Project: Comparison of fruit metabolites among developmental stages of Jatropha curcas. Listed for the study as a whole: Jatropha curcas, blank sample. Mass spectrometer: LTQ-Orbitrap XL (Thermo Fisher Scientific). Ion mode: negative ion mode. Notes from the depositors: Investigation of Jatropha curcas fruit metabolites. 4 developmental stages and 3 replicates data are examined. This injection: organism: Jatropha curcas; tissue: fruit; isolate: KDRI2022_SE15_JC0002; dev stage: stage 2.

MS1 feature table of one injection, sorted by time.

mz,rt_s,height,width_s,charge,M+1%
447.076,733,1.0e5,7,-,-
465.115,735,5.5e5,18,-,-
245.113,735,2.0e5,11,-,-
130.051,735,1.7e5,12,-,-
225.057,735,1.1e5,21,-,-
133.050,736,8.5e5,9,-,-
162.048,736,4.0e5,12,1,16
1035.323,736,2.0e5,19,1,48
383.011,736,1.5e5,16,-,-
417.198,736,1.3e5,9,-,-
779.244,738,8.0e5,27,1,27
510.153,738,7.3e5,11,1,22
323.097,738,3.6e5,12,-,-
277.056,738,3.2e5,9,-,-
241.038,738,2.7e5,16,-,-
381.014,738,2.6e5,11,-,-
341.108,738,1.1e5,11,-,-
295.066,740,4.8e5,16,1,16
647.202,740,4.7e5,16,-,-
945.329,740,3.2e5,18,1,47
466.107,740,1.0e5,18,-,-
573.075,742,1.0e6,7,1,16
428.141,742,4.7e5,7,-,-
729.398,742,1.6e5,18,1,46
186.040,742,1.2e5,14,-,-
242.066,743,3.6e5,19,1,8
172.061,743,1.3e5,35,-,-
364.056,743,1.2e5,9,-,-
509.162,743,1.2e5,9,-,-
314.135,743,1.1e5,9,-,-
134.047,745,9.9e5,9,-,-
266.089,745,3.5e5,9,-,-
231.098,745,3.5e5,12,-,-
606.224,745,3.4e5,7,-,-
329.084,745,3.2e5,9,-,-
414.162,745,2.1e5,7,-,-
313.091,745,2.0e5,9,-,-
356.084,745,1.9e5,9,-,-
490.052,745,1.3e5,7,-,-
297.118,747,1.0e6,9,1,9
147.066,747,3.9e5,12,-,-
573.627,747,1.5e5,14,2,44
648.205,747,1.2e5,16,-,-
600.221,747,1.1e5,7,-,-
189.088,747,1.1e5,12,-,-
205.071,747,1.0e5,12,-,-
598.162,749,6.8e5,9,1,28
205.035,749,4.4e5,15,-,-
515.066,749,2.7e5,26,1,28
351.140,749,1.3e5,14,-,-
447.077,750,2.6e5,10,-,-
151.003,750,2.0e5,7,-,-
202.072,750,1.1e5,20,-,-
671.202,752,9.1e5,7,1,26
537.108,752,2.8e5,8,1,23
309.118,752,1.9e5,15,-,-
466.091,752,1.1e5,27,-,-
641.192,754,3.0e5,13,-,-
554.036,754,2.1e5,27,-,-
1161.392,754,1.8e5,25,-,-
701.096,754,1.5e5,13,-,-
1003.276,754,1.5e5,8,-,-
521.161,754,1.5e5,10,-,-
847.140,754,1.4e5,14,-,-
555.029,754,1.4e5,27,-,-
945.462,754,1.1e5,13,-,-
699.116,755,7.6e5,19,-,-
421.061,755,5.3e5,27,-,-
1012.248,755,3.5e5,22,1,48
333.074,755,2.9e5,24,-,-
701.113,755,2.1e5,19,-,-
523.093,755,1.9e5,25,-,-
331.082,755,1.5e5,20,-,-
331.054,757,3.7e5,14,-,-
151.003,757,3.6e5,6,-,-
663.180,757,2.6e5,16,-,-
663.101,757,2.5e5,17,-,-
331.080,757,2.2e5,16,-,-
334.074,757,1.6e5,24,-,-
665.125,757,1.1e5,16,-,-
753.135,757,1.1e5,20,-,-
1335.803,757,9.8e4,16,-,-
663.115,758,4.3e5,17,-,-
331.050,758,1.9e5,19,-,-
663.203,758,1.2e5,16,-,-
534.145,760,2.8e5,13,-,-
271.045,760,2.3e5,22,1,16
726.135,760,1.4e5,19,-,-
663.075,760,1.4e5,17,1,34
973.265,760,1.1e5,12,-,-
1162.396,760,1.0e5,14,-,-
946.231,761,1.0e6,9,1,40
1278.304,761,2.9e5,12,1,49
328.090,761,2.8e5,11,-,-
282.084,761,2.3e5,11,-,-
663.195,761,1.5e5,9,1,33
663.208,761,1.4e5,16,-,-
331.086,761,1.3e5,11,-,-
663.227,761,1.1e5,12,-,-
663.032,761,9.9e4,12,-,-
663.166,763,3.7e5,19,1,43
1468.831,763,3.3e5,8,2,131
663.108,763,2.9e5,17,1,29
1302.794,763,2.9e5,9,2,122
663.086,763,2.0e5,16,1,24
211.025,763,1.3e5,24,-,-
883.109,763,9.8e4,22,-,-
331.077,764,3.1e5,25,-,-
664.119,764,2.9e5,17,-,-
1161.250,764,1.9e5,14,2,96
661.125,764,1.4e5,17,-,-
331.092,764,9.8e4,20,-,-
479.140,766,8.9e5,11,1,19
394.062,766,7.9e5,31,-,-
465.087,766,6.0e5,27,-,-
663.158,766,5.4e5,20,1,30
700.120,766,2.2e5,20,-,-
663.095,766,1.8e5,16,-,-
1336.305,766,1.1e5,17,-,-
151.004,768,3.3e5,14,-,-
331.085,768,1.4e5,20,-,-
147.066,769,5.3e5,13,-,-
636.134,769,1.4e5,8,-,-
537.145,769,1.1e5,8,-,-
553.032,771,9.4e5,31,-,-
474.081,771,9.0e5,8,1,16
537.108,771,4.0e5,13,1,17
369.040,771,3.6e5,31,-,-
429.033,771,2.7e5,13,-,-
505.082,771,2.5e5,13,-,-
597.166,771,2.3e5,10,-,-
330.082,771,1.7e5,8,-,-
368.046,771,1.6e5,32,-,-
825.192,771,1.3e5,13,-,-
147.030,771,1.3e5,50,-,-
395.065,771,1.0e5,29,-,-
265.092,772,2.2e5,10,-,-
911.286,772,1.3e5,8,-,-
173.009,774,1.4e5,13,-,-
643.115,774,1.3e5,12,-,-
591.202,774,1.2e5,8,-,-
205.035,776,4.0e5,13,-,-
259.129,776,2.5e5,8,-,-
300.108,776,1.8e5,8,-,-
447.208,776,1.1e5,8,-,-
297.118,777,3.4e5,8,-,-
489.182,777,2.3e5,8,1,25
304.151,777,1.0e5,9,-,-
1146.687,779,3.5e5,22,1,42
573.075,779,1.8e5,14,1,30
962.495,779,1.4e5,15,-,-
568.070,781,8.5e5,19,-,-
1178.427,781,3.8e5,75,-,-
660.396,781,2.0e5,24,-,-
304.112,781,1.9e5,55,-,-
349.105,783,8.1e5,75,1,10
219.965,783,4.0e5,80,1,8
327.035,783,2.6e5,20,1,17
215.032,783,1.8e5,14,-,-
401.021,783,1.8e5,26,-,-
1319.647,783,1.4e5,19,-,-
494.122,784,1.7e5,17,1,17
387.187,784,1.1e5,9,-,-
539.124,786,1.5e5,14,1,21
842.227,786,1.2e5,14,1,22
644.211,788,2.1e5,10,1,27
288.156,788,1.7e5,12,-,-
187.108,788,1.3e5,9,-,-
536.111,789,9.0e5,10,1,18
309.118,789,5.7e5,9,1,8
147.066,789,3.6e5,10,-,-
175.024,789,2.4e5,15,-,-
825.192,789,2.0e5,10,1,30
620.229,789,9.8e4,9,-,-
350.087,791,4.2e5,12,1,20
641.192,791,3.7e5,9,1,24
479.139,791,2.4e5,9,-,-
555.029,791,1.4e5,14,1,22
331.075,791,1.3e5,17,-,-
959.249,791,1.3e5,7,-,-
507.098,793,5.4e5,12,1,18
325.113,793,4.8e5,8,-,-
421.061,793,3.6e5,15,1,16
682.161,793,3.6e5,10,1,30
699.116,793,3.5e5,10,1,29
465.087,793,3.0e5,12,1,15
1012.248,793,2.5e5,10,1,59
995.213,793,2.5e5,7,1,42
429.033,793,2.1e5,19,-,-
537.144,793,1.6e5,10,-,-
211.024,793,1.4e5,14,-,-
1161.393,793,1.4e5,15,1,46
883.109,793,1.0e5,8,-,-
447.208,796,1.2e5,8,-,-
868.110,798,2.9e5,12,1,21
361.040,798,2.1e5,10,-,-
577.059,798,2.0e5,10,2,48
504.116,798,1.3e5,10,-,-
245.984,800,3.6e5,15,-,-
371.097,800,1.5e5,12,-,-
412.026,800,1.4e5,15,-,-
245.988,800,1.3e5,14,-,-
343.030,800,1.0e5,12,-,-
344.182,803,2.4e5,9,-,-
330.082,803,1.7e5,9,1,27
245.488,805,6.4e5,14,-,-
159.066,805,4.1e5,10,-,-
536.036,805,2.2e5,14,-,-
241.002,807,5.8e5,15,1,10
659.392,807,5.8e5,75,-,-
539.123,807,1.8e5,9,-,-
660.148,807,1.6e5,16,2,55
512.961,807,1.3e5,12,-,-
235.118,807,1.2e5,9,-,-
528.934,807,1.2e5,14,-,-
429.160,807,1.1e5,9,-,-
264.967,808,7.2e5,80,-,-
266.964,808,4.7e5,80,-,-
528.164,808,4.3e5,33,1,26
399.024,808,3.3e5,29,1,11
205.071,808,3.1e5,9,-,-
384.078,808,2.6e5,29,-,-
442.924,808,2.5e5,74,-,-
395.110,808,2.3e5,75,-,-
350.097,808,2.3e5,52,1,16
215.032,808,2.1e5,26,-,-
510.153,808,1.3e5,31,1,22
175.061,808,1.0e5,11,-,-
1049.285,810,1.6e5,26,-,-
267.098,810,1.4e5,9,-,-
347.061,810,1.4e5,12,-,-
337.077,810,1.1e5,11,-,-
457.155,812,5.5e5,9,1,22
697.210,814,9.7e5,34,-,-
440.927,814,6.0e5,52,1,17
438.930,814,4.6e5,77,-,-
1179.430,814,2.6e5,77,1,30
569.073,814,2.5e5,33,-,-
962.495,814,1.7e5,31,1,52
833.356,814,1.5e5,16,1,36
331.102,814,1.4e5,9,-,-
1320.649,814,1.2e5,28,1,112
865.294,814,1.1e5,26,1,45
291.071,814,1.1e5,11,-,-
162.953,815,8.9e5,80,-,-
570.067,815,6.5e5,34,1,27
303.071,815,4.8e5,10,-,-
504.116,815,2.3e5,9,-,-
204.033,815,1.5e5,10,-,-
129.019,815,1.1e5,43,-,-
875.323,817,7.9e5,77,-,-
242.066,817,1.5e5,16,-,-
368.098,817,1.5e5,10,-,-
164.950,817,1.4e5,55,-,-
647.200,817,1.0e5,12,-,-
344.098,819,4.4e5,12,1,15
208.063,819,1.1e5,36,-,-
417.198,821,2.3e5,9,-,-
851.077,821,1.3e5,21,1,42
991.087,821,1.1e5,55,-,-
112.985,821,1.0e5,53,-,-
293.087,824,2.4e5,9,-,-
241.035,824,1.2e5,13,-,-
465.123,826,4.6e5,10,1,24
505.118,826,3.7e5,8,1,22
173.045,826,2.2e5,20,-,-
330.082,826,2.1e5,8,-,-
429.033,826,1.7e5,12,-,-
797.197,826,1.7e5,8,-,-
625.160,826,1.6e5,8,-,-
211.024,826,1.5e5,12,-,-
142.051,827,7.8e5,12,1,6
394.062,827,6.8e5,15,1,17
474.124,827,6.4e5,8,1,19
699.116,827,5.0e5,7,1,21
445.193,827,3.9e5,10,1,17
421.061,827,3.2e5,12,1,16
465.087,827,2.6e5,12,1,24
1012.248,827,2.0e5,8,1,59
215.140,827,2.0e5,12,-,-
777.266,827,1.8e5,8,-,-
703.170,827,1.8e5,8,1,41
547.213,827,1.8e5,5,-,-
555.029,827,1.4e5,10,-,-
1161.392,827,1.2e5,12,1,77
883.109,827,1.2e5,7,-,-
445.059,827,1.1e5,13,-,-
401.108,829,3.7e5,12,1,27
371.097,829,2.6e5,13,1,20
733.181,829,1.9e5,10,1,26
861.169,829,1.2e5,7,-,-
271.029,829,1.1e5,8,-,-
842.227,831,9.6e5,8,1,35
987.244,831,6.1e5,7,1,47
529.095,831,5.7e5,8,1,23
347.097,831,2.4e5,8,-,-
556.114,831,1.9e5,8,-,-
636.176,831,1.3e5,8,-,-
313.056,831,9.9e4,14,-,-
713.087,832,4.5e5,8,1,34
698.213,836,3.2e5,17,-,-
495.099,836,1.5e5,10,-,-
386.075,836,1.0e5,14,-,-
431.213,837,7.8e5,9,1,17
222.956,837,4.9e5,80,-,-
876.327,837,3.0e5,77,-,-
453.124,837,2.7e5,9,1,16
1448.786,837,1.6e5,17,1,93
346.161,837,1.6e5,12,-,-
499.129,837,1.1e5,7,-,-
1145.683,839,4.8e5,75,-,-
479.139,839,4.6e5,9,1,17
1005.103,841,1.6e5,11,-,-
462.160,841,1.5e5,9,-,-
551.561,841,9.9e4,9,-,-
323.134,843,8.9e5,9,-,-
295.093,843,1.5e5,9,-,-
225.057,843,1.2e5,17,-,-
1180.434,843,9.9e4,17,-,-
567.191,844,5.4e5,9,1,24
306.046,844,2.0e5,12,-,-
566.121,844,1.8e5,10,-,-
539.150,844,1.4e5,9,-,-
463.019,846,9.9e5,10,1,17
279.027,846,4.4e5,10,1,10
575.124,846,2.3e5,14,1,22
243.056,846,1.8e5,7,-,-
737.176,846,1.5e5,14,1,36
667.207,846,1.3e5,7,-,-
374.156,846,1.2e5,8,-,-
289.056,848,9.9e5,10,1,10
111.045,848,5.7e5,10,-,-
423.113,848,5.6e5,12,1,14
1073.376,848,4.6e5,12,1,41
389.072,848,4.6e5,10,1,13
563.035,848,4.2e5,12,1,21
170.017,848,3.5e5,5,-,-
379.043,848,3.3e5,12,1,15
857.445,848,2.4e5,12,1,34
155.035,848,2.2e5,10,-,-
525.064,848,2.0e5,12,1,26
341.018,848,1.6e5,10,-,-
333.046,848,1.5e5,10,-,-
406.062,848,1.3e5,10,-,-
1343.737,848,1.1e5,12,1,99
931.197,850,3.4e5,7,1,43
509.090,850,3.2e5,12,1,32
441.033,850,1.2e5,10,-,-
697.181,850,1.2e5,8,-,-
483.077,851,3.3e5,10,1,20
662.156,851,2.6e5,8,-,-
727.135,851,2.2e5,8,-,-
1173.392,851,1.5e5,10,1,56
481.097,856,6.6e5,17,1,19
401.108,856,2.9e5,13,-,-
169.019,856,2.4e5,13,-,-
339.024,856,1.2e5,10,-,-
999.339,858,4.9e5,11,1,43
571.129,858,3.9e5,8,1,25
337.020,858,2.2e5,10,-,-
124.017,858,1.9e5,14,-,-
783.409,858,1.6e5,14,1,50
166.999,858,1.5e5,13,-,-
347.021,859,4.2e5,11,1,14
169.020,859,3.4e5,10,-,-
362.993,859,3.0e5,11,1,11
169.008,859,2.9e5,8,-,-
169.009,859,2.6e5,11,-,-
169.024,859,1.8e5,10,-,-
266.981,859,1.7e5,11,-,-
169.028,859,1.7e5,10,-,-
391.946,859,1.6e5,8,-,-
169.004,859,1.6e5,10,-,-
371.098,859,1.5e5,10,-,-
259.009,859,1.4e5,16,-,-
237.001,859,1.3e5,10,-,-
382.999,859,1.2e5,10,-,-
953.430,859,1.2e5,8,1,71
339.019,859,1.1e5,10,-,-
388.983,861,9.5e5,17,1,13
169.017,861,4.4e5,13,-,-
655.150,861,2.9e5,9,1,37
541.118,861,2.3e5,10,-,-
232.009,861,2.2e5,16,-,-
637.139,861,1.5e5,11,1,31
536.133,861,1.2e5,11,-,-
542.245,861,1.1e5,8,-,-
755.096,862,2.2e5,9,1,23
392.977,862,1.1e5,18,-,-
897.159,864,3.8e5,9,1,52
410.998,864,9.8e4,13,-,-
868.111,866,9.0e5,8,1,27
493.119,866,3.5e5,11,1,21
893.128,866,3.2e5,8,1,34
1241.349,866,2.9e5,9,1,53
905.149,866,2.3e5,8,1,43
1025.418,866,1.8e5,9,1,58
412.018,866,1.6e5,8,-,-
743.096,866,1.5e5,8,-,-
845.034,866,1.2e5,8,-,-
